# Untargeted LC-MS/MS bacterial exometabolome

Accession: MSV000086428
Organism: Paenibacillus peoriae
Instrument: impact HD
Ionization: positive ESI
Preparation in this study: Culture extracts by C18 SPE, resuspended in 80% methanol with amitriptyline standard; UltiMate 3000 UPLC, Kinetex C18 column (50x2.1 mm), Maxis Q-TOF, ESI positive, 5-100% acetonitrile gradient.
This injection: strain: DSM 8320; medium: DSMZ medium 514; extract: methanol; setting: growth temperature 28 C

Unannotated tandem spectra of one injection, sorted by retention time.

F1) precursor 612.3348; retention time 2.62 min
>30%: m/z 155.048, 171.045, 229.131, 272.142, 339.189, 442.223, 612.328
10-30%: m/z 143.082, 169.102, 183.120, 268.109, 286.158, 329.169, 367.186, 384.177, 443.225, 484.271, 525.270

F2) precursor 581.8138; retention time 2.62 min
>30%: m/z 496.758, 497.260
10-30%: m/z 143.082, 171.045, 183.120, 353.206, 411.719, 412.220, 497.761, 555.287
<10%: m/z 86.012, 143.046, 155.047, 268.110, 381.202, 438.228, 440.232, 556.290

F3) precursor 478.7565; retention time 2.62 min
>30%: m/z 129.064, 157.064
10-30%: m/z 72.029, 86.049, 171.045, 197.137, 215.089, 225.136, 232.117, 256.145, 266.111, 300.102, 313.172, 398.266, 418.196, 439.187
<10%: m/z 130.067, 327.188

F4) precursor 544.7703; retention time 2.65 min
>30%: m/z 177.072, 442.721, 443.222
10-30%: m/z 86.013, 120.041, 129.064, 143.046, 157.064, 171.045, 242.091, 244.144, 301.171, 372.213, 443.724, 528.311
<10%: m/z 205.070, 313.172, 357.129

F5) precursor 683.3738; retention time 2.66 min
>30%: m/z 256.145, 318.115, 513.263
10-30%: m/z 155.048, 169.102, 171.045, 171.118, 197.101, 199.117, 229.131, 268.110, 339.189, 341.241, 343.184, 367.187, 399.215, 514.265, 683.374

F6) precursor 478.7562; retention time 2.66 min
>30%: m/z 129.064, 157.064
10-30%: m/z 72.029, 86.012, 86.049, 120.041, 143.082, 171.045, 197.137, 215.090, 256.146, 266.111, 300.103, 313.172, 327.187, 398.267, 418.196, 439.187

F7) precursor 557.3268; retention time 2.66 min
>30%: m/z 171.118, 189.058, 199.117, 215.114, 245.092, 256.145, 385.198
10-30%: m/z 86.013, 86.049, 143.082, 155.048, 171.045, 244.108, 257.147, 272.141, 341.242
<10%: m/z 120.041, 136.039

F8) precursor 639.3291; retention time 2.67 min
>30%: m/z 496.758, 497.259, 612.310
10-30%: m/z 86.049, 171.045, 183.120, 286.122, 353.206, 411.719, 412.220, 497.761, 555.287, 613.312
<10%: m/z 258.124, 268.110, 381.202, 438.227, 639.330

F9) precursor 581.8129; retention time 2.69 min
>30%: m/z 143.082, 155.048, 171.045, 244.107, 411.719, 496.758, 497.258, 555.286
10-30%: m/z 86.049, 127.048, 143.046, 171.082, 183.120, 229.131, 301.134, 328.208, 353.206, 497.761

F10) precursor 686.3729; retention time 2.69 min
>30%: m/z 256.144, 318.115
10-30%: m/z 155.048, 171.046, 171.118, 199.117, 319.117, 341.241, 513.262
<10%: m/z 86.012, 143.046, 242.092, 244.108, 257.148, 270.125, 369.238, 583.792, 686.373

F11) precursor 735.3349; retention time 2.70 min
>30%: m/z 531.238
10-30%: m/z 171.045, 242.091, 357.128, 513.227, 532.241, 735.334
<10%: m/z 155.047, 177.072, 188.074, 214.093, 290.118, 358.132, 361.160, 414.153, 418.196, 446.197, 533.243

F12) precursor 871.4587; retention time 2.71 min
>30%: m/z 485.267, 513.263, 570.287, 655.379, 683.374, 684.377, 701.349, 871.458
10-30%: m/z 189.058, 272.105, 343.148, 400.173, 495.251, 514.266, 552.275, 656.382, 665.363, 702.352

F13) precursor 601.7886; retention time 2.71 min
>30%: m/z 286.086, 414.226, 508.753, 509.255
10-30%: m/z 86.012, 141.030, 143.046, 159.043, 171.045, 187.043, 244.143, 288.138, 371.182, 415.230, 509.756
<10%: m/z 301.171, 399.179, 508.260

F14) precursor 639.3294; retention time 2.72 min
>30%: m/z 496.758, 497.259, 612.309
10-30%: m/z 86.049, 155.048, 171.046, 183.120, 229.131, 244.106, 258.124, 286.122, 353.206, 411.720, 412.220, 497.760, 555.286, 613.313
<10%: m/z 127.048

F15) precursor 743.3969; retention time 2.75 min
>30%: m/z 313.172, 318.114
10-30%: m/z 189.058, 319.118, 327.188, 398.266, 426.263, 743.397
<10%: m/z 157.064, 171.045, 225.136, 256.145, 285.174, 299.191, 314.175, 324.213, 399.270, 427.266

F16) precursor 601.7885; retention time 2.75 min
>30%: m/z 155.047, 159.044, 171.045, 286.086, 414.225, 508.753, 509.255
10-30%: m/z 86.012, 127.048, 143.045, 187.042, 244.108, 244.144, 279.115, 288.137, 336.141, 431.207, 509.755

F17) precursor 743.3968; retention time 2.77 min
>30%: m/z 313.172, 318.114
10-30%: m/z 171.045, 189.058, 319.117, 327.188, 398.267, 426.263, 743.398
<10%: m/z 157.064, 225.136, 256.145, 285.174, 299.191, 314.175, 324.213, 399.269, 427.267

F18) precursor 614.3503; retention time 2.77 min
>30%: m/z 157.064, 189.058, 313.172, 327.189, 398.267
10-30%: m/z 129.064, 197.137, 214.093, 225.136, 228.111, 256.145, 285.174, 299.191, 314.174, 324.214, 399.269, 426.263
<10%: m/z 211.118

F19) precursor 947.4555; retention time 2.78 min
>30%: m/z 189.058, 272.105, 284.142, 472.234, 555.275, 743.361, 759.371, 947.455
10-30%: m/z 171.045, 473.238, 476.209, 488.244, 527.277, 537.263, 731.376, 741.360, 744.365, 760.374

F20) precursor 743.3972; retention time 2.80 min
>30%: m/z 313.172, 318.114
10-30%: m/z 157.063, 171.045, 189.058, 260.104, 319.117, 327.188, 398.267, 426.263
<10%: m/z 86.012, 120.040, 129.063, 155.048, 256.146, 270.125, 299.191, 743.396

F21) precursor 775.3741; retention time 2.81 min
>30%: m/z 260.104
10-30%: m/z 171.045, 261.107, 417.172, 602.313
<10%: m/z 86.012, 120.040, 155.047, 189.059, 268.108, 270.126, 341.167, 396.180, 603.315, 651.313, 674.318, 772.421, 773.407

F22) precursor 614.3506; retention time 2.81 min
>30%: m/z 171.045, 189.058, 313.171
10-30%: m/z 70.013, 86.013, 86.048, 120.040, 127.049, 129.065, 143.046, 143.083, 155.047, 157.064, 225.135, 263.119, 286.123, 327.189, 398.268

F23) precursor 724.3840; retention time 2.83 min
>30%: m/z 143.082, 343.149, 428.243, 456.239, 496.758, 497.259, 612.310, 724.386
10-30%: m/z 86.049, 171.082, 260.103, 270.126, 286.122, 315.151, 411.719, 429.244, 497.761, 555.286

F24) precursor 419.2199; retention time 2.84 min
>30%: m/z 127.048, 155.048, 263.119
10-30%: m/z 70.013, 120.041, 264.122, 320.146
<10%: m/z 72.029, 86.049, 116.029, 128.051, 129.064, 156.052, 157.064, 166.055, 217.108, 303.117, 321.149

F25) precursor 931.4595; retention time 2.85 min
>30%: m/z 189.058, 268.146, 456.239, 727.366, 743.376, 931.460
10-30%: m/z 155.048, 171.046, 272.106, 430.187, 457.244, 472.251, 476.210, 539.280, 725.368, 728.374, 744.380, 929.463

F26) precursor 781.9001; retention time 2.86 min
>30%: m/z 86.049, 258.124, 286.122, 458.181, 496.758, 497.260, 543.275, 555.293, 571.271, 572.273, 612.310, 781.901
10-30%: m/z 430.185, 459.184, 525.263, 544.280, 553.259, 613.312

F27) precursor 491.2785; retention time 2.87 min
>30%: m/z 127.048, 136.038, 155.048, 229.131, 263.119, 320.146
10-30%: m/z 70.013, 143.082, 230.134, 235.121, 264.122
<10%: m/z 120.041, 171.081, 183.120, 228.110, 303.117, 321.148, 429.206

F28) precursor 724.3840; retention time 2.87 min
>30%: m/z 143.082, 343.148, 428.242, 456.239, 496.758, 497.261, 612.310, 724.385
10-30%: m/z 171.046, 171.082, 286.122, 286.158, 369.203, 410.231, 429.245, 497.762, 555.285, 613.314

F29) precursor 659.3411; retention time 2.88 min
>30%: m/z 245.092
10-30%: m/z 217.108, 246.095, 268.146, 489.230
<10%: m/z 70.013, 120.040, 143.082, 155.048, 169.066, 171.045, 171.081, 218.112, 387.229, 392.171, 415.225, 490.233, 659.340

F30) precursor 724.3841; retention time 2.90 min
>30%: m/z 143.082, 286.122, 343.148, 428.242, 456.239, 496.758, 497.263, 612.311, 724.385
10-30%: m/z 171.046, 171.081, 211.155, 239.153, 286.158, 354.192, 429.246, 497.762, 555.285

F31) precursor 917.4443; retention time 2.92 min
>30%: m/z 430.186
10-30%: m/z 260.104, 431.189, 713.349, 917.445
<10%: m/z 171.045, 188.074, 256.145, 284.143, 317.131, 355.149, 375.155, 432.191, 454.223, 460.250, 488.246, 543.276, 714.352

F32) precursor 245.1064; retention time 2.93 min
>30%: m/z 120.041, 154.039
10-30%: m/z 70.013, 98.015, 103.011, 153.032, 172.081
<10%: m/z 86.049, 121.044, 125.031, 126.039, 131.010, 137.034, 148.041, 155.044, 159.059, 217.109, 245.107

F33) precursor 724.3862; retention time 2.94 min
>30%: m/z 143.083, 171.045, 244.106, 343.148, 428.242, 456.240, 496.758, 497.259, 612.312, 638.837, 639.339, 639.840, 724.385
10-30%: m/z 86.049, 155.047, 171.081, 286.121, 301.134

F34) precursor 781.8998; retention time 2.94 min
>30%: m/z 155.047, 171.045, 244.107, 286.122, 401.157, 458.181, 496.757, 497.261, 543.275, 555.298, 571.268, 612.318, 781.902
10-30%: m/z 86.049, 189.059, 430.186, 442.225, 572.277

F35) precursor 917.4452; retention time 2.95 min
>30%: m/z 430.185
10-30%: m/z 260.104, 431.189, 713.349, 917.445
<10%: m/z 171.045, 188.074, 256.146, 284.143, 317.131, 318.130, 355.150, 375.155, 432.192, 460.250, 488.245, 496.272, 714.354

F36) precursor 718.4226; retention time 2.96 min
>30%: m/z 169.102, 244.107
10-30%: m/z 185.136, 197.101, 213.135, 245.109, 310.198, 341.169, 504.241, 514.280, 514.782, 524.316, 612.344, 612.845
<10%: m/z 147.041, 226.095, 286.121, 354.202

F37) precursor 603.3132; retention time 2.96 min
>30%: m/z 263.119, 433.201
10-30%: m/z 155.048, 171.045, 229.131, 264.123, 320.145, 399.214, 434.204
<10%: m/z 70.013, 120.041, 127.048, 143.046, 143.083, 173.061, 268.110, 286.159, 417.205

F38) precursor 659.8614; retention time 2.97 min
>30%: m/z 171.045, 574.806, 575.308
10-30%: m/z 143.046, 143.082, 173.062, 256.145, 284.142, 399.179, 488.761, 575.810
<10%: m/z 86.013, 86.048, 116.030, 171.082, 341.168, 490.224, 517.270

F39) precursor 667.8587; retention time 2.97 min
>30%: m/z 171.045, 173.061, 229.131, 440.243, 582.805, 583.305
10-30%: m/z 86.013, 86.049, 116.029, 143.045, 143.082, 171.082, 212.077, 244.107, 256.146, 284.143, 399.213, 583.807

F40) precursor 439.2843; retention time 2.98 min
>30%: m/z 183.120, 211.119
10-30%: m/z 70.013, 86.049, 116.030, 184.123, 212.122, 229.131, 324.214, 326.193
<10%: m/z 98.015, 126.016, 230.134, 327.197, 439.285

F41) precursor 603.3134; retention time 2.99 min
>30%: m/z 263.119, 433.201
10-30%: m/z 155.048, 171.045, 229.132, 264.122, 320.145, 399.214, 434.204
<10%: m/z 70.013, 86.012, 120.040, 127.048, 143.045, 143.082, 268.110, 286.121, 321.150

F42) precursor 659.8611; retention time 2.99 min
>30%: m/z 171.045, 574.807, 575.308
10-30%: m/z 143.082, 173.061, 284.143, 344.168, 575.810
<10%: m/z 86.012, 86.049, 116.029, 143.045, 256.144, 399.178, 488.760, 489.261, 517.271, 537.300

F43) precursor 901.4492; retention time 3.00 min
>30%: m/z 430.186, 697.354, 901.448
10-30%: m/z 260.103, 414.191, 431.188, 472.250, 698.355
<10%: m/z 155.048, 171.046, 172.077, 240.147, 268.145, 317.129, 359.161, 415.193, 432.190, 444.253

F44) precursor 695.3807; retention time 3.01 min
>30%: m/z 171.046, 610.327, 610.827
10-30%: m/z 86.049, 143.082, 155.047, 187.078, 213.098, 244.108, 256.144, 284.141, 512.303, 608.341, 611.330
<10%: m/z 86.013, 143.045, 171.082, 341.169

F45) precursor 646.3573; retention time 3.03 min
>30%: m/z 86.049, 101.027, 155.047, 169.102, 185.135, 197.102, 199.154, 205.071, 213.135, 216.073, 227.152, 242.129, 355.222, 402.167, 420.179, 442.260, 473.217, 646.356

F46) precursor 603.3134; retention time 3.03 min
>30%: m/z 171.045, 263.119, 433.201
10-30%: m/z 70.014, 127.048, 143.082, 155.047, 229.132, 264.122, 320.145, 399.214, 434.205
<10%: m/z 86.049, 120.040, 143.045, 183.121, 189.057, 268.111

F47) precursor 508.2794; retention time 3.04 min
>30%: m/z 120.040, 136.038, 155.048, 217.109, 233.106, 244.144, 261.103, 337.210, 365.207
10-30%: m/z 70.014, 147.077, 183.120, 229.132, 245.107, 245.147, 252.114, 304.676, 338.214

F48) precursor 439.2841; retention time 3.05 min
>30%: m/z 183.120, 211.119
10-30%: m/z 70.013, 86.049, 116.030, 184.123, 212.122, 229.131
<10%: m/z 98.016, 110.029, 120.041, 126.015, 129.064, 230.135, 324.214, 326.192, 327.195, 439.283

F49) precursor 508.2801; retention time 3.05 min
>30%: m/z 70.013, 120.040, 136.039, 155.048, 183.120, 217.108, 233.105, 244.144, 245.106, 261.103, 337.211, 365.206
10-30%: m/z 86.049, 129.064, 147.077, 229.132, 252.112, 426.747

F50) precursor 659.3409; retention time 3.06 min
>30%: m/z 344.169, 574.806, 659.342
10-30%: m/z 120.041, 141.066, 143.082, 169.066, 171.045, 173.061, 227.080, 263.119, 316.150, 345.171, 491.246, 575.308
<10%: m/z 183.119, 199.080, 320.147

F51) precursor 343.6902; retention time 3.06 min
>30%: m/z 70.013, 214.105, 229.131
10-30%: m/z 84.033, 86.050, 112.045, 120.041, 127.046, 142.062, 155.049, 157.075, 169.077, 186.106, 197.076, 215.107, 217.108, 311.167
<10%: m/z 198.084

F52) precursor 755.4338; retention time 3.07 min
>30%: m/z 169.102, 197.101, 226.095, 233.104, 261.103, 263.119, 264.122, 270.126, 286.122, 326.157, 355.149, 454.224, 489.231, 490.233, 585.324, 752.374, 753.378
10-30%: m/z 262.105

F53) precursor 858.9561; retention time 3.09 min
>30%: m/z 328.209, 422.196, 475.218, 534.256, 553.295, 858.960
10-30%: m/z 169.102, 197.101, 337.173, 355.186, 389.208, 405.204, 440.209, 525.299, 535.280, 554.298, 714.384, 766.425

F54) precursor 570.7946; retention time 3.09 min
>30%: m/z 70.013, 136.038, 155.047, 217.109, 229.132, 235.122, 245.106, 263.119, 270.101
10-30%: m/z 86.049, 120.041, 173.060, 230.091, 317.655, 337.210, 439.724, 502.273, 537.278

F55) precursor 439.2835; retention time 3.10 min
>30%: m/z 86.049, 120.041, 183.120, 211.119, 229.130
10-30%: m/z 70.014, 84.033, 110.029, 116.029, 129.064, 136.037, 155.048, 169.102, 184.123, 212.122, 324.213, 326.193
<10%: m/z 86.013

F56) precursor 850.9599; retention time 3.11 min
>30%: m/z 422.195, 525.300, 535.284, 553.296, 554.299, 850.961
10-30%: m/z 169.102, 254.129, 337.173, 355.186, 365.170, 383.183, 396.250, 423.197, 424.250, 440.208, 537.301, 574.809

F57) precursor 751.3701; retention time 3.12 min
>30%: m/z 169.102, 197.101, 233.105, 261.103, 263.120, 326.156, 489.230, 751.372
10-30%: m/z 136.038, 166.054, 185.135, 209.067, 226.094, 264.120, 360.181, 392.172, 461.236, 490.232

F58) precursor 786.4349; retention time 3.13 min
>30%: m/z 155.048, 311.155, 396.251, 424.248, 786.436
10-30%: m/z 127.048, 169.102, 171.046, 226.131, 254.129, 283.159, 397.255, 425.250, 433.199, 574.805, 575.311, 750.427
<10%: m/z 575.810

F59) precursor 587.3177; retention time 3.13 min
>30%: m/z 127.048, 155.048, 263.119, 320.146
10-30%: m/z 70.013, 86.048, 120.040, 129.064, 171.045, 183.120, 264.121, 268.145, 321.150, 325.171, 587.317
<10%: m/z 143.083, 229.132, 240.147

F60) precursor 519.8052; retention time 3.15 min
>30%: m/z 86.049, 116.030, 185.136, 213.134
10-30%: m/z 70.014, 72.030, 120.042, 127.049, 155.048, 263.120, 342.191, 385.211, 410.240
<10%: m/z 186.139, 217.108, 270.163, 302.133, 313.678

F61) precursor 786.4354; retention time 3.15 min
>30%: m/z 155.048, 244.108, 311.156, 396.251, 424.248, 786.436
10-30%: m/z 120.041, 127.049, 173.061, 189.058, 213.098, 217.107, 254.129, 263.118, 397.257, 422.197, 425.252, 574.807

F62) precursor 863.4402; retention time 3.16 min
>30%: m/z 227.079, 326.159, 475.217, 860.943, 861.445
10-30%: m/z 101.027, 120.040, 233.142, 261.140, 337.172, 389.209, 422.197, 466.224, 476.220, 585.268, 603.280, 714.383, 863.446

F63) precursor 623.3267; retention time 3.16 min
>30%: m/z 217.109, 245.107, 263.119, 360.180, 540.003
10-30%: m/z 116.030, 120.041, 136.039, 218.112, 235.121, 246.110, 361.183, 477.985, 558.015
<10%: m/z 70.013, 264.123, 393.960, 475.988

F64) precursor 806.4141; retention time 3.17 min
>30%: m/z 245.092, 489.230
10-30%: m/z 217.108, 246.096, 247.122, 490.233, 560.270, 806.413
<10%: m/z 120.041, 169.066, 219.124, 316.150, 318.166, 392.173, 415.226, 534.306, 561.272, 562.300

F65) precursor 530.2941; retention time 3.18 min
>30%: m/z 127.048, 155.048, 229.131
10-30%: m/z 230.134, 302.133
<10%: m/z 70.013, 120.040, 128.051, 156.051, 183.120, 217.109, 274.137, 284.122, 303.137, 376.212, 399.193

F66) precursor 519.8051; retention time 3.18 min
>30%: m/z 86.049, 116.030, 155.049, 185.136, 213.135
10-30%: m/z 70.013, 72.029, 120.042, 129.064, 143.082, 186.139, 217.109, 263.121, 342.190, 410.246
<10%: m/z 127.049, 159.058, 385.210

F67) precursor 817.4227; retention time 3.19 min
>30%: m/z 143.082, 166.054, 233.105, 261.102, 613.804, 731.866, 732.369, 732.868
10-30%: m/z 171.082, 268.147, 347.160, 365.171, 422.194, 575.318, 601.804, 614.305, 649.322, 817.423

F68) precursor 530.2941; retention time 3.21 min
>30%: m/z 127.048, 155.048, 229.131
10-30%: m/z 70.013, 120.041, 230.134
<10%: m/z 86.048, 110.030, 128.051, 129.065, 156.050, 183.120, 217.110, 274.135, 284.121, 302.133, 376.214, 530.292

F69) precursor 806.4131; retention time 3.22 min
>30%: m/z 245.092, 489.230
10-30%: m/z 120.041, 217.109, 246.096, 247.122, 392.172, 490.232, 560.270, 806.417
<10%: m/z 169.066, 219.124, 296.144, 316.149, 318.165, 415.227, 534.306, 562.300

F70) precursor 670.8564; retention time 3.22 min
>30%: m/z 136.039, 185.136, 213.134, 227.079, 358.186
10-30%: m/z 86.049, 120.041, 155.047, 199.081, 217.108, 245.106, 261.104, 263.121, 357.139, 359.189, 425.232, 564.776, 565.282

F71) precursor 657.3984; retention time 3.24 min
>30%: m/z 263.119, 360.180
10-30%: m/z 199.117, 361.182
<10%: m/z 70.013, 169.102, 171.118, 195.085, 197.100, 229.131, 264.123, 296.179, 298.193, 362.184, 459.255

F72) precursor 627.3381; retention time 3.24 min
>30%: m/z 136.039, 185.136, 213.134, 217.108, 245.106, 270.100, 521.261
10-30%: m/z 86.049, 110.029, 120.040, 187.116, 215.114, 317.655, 337.212, 439.723, 502.272, 521.761, 624.033

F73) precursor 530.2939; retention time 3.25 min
>30%: m/z 127.048, 155.048, 229.131
10-30%: m/z 70.013, 120.040, 230.134
<10%: m/z 86.049, 128.050, 129.064, 136.039, 156.049, 169.102, 183.119, 217.108, 274.135, 284.121, 302.135, 376.213

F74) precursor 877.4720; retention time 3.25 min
>30%: m/z 422.196, 535.284
10-30%: m/z 189.058, 244.106, 337.174, 365.171, 423.198, 507.287, 536.286, 608.337, 610.325, 610.825
<10%: m/z 270.126, 286.123, 394.194, 424.204, 611.331, 874.463
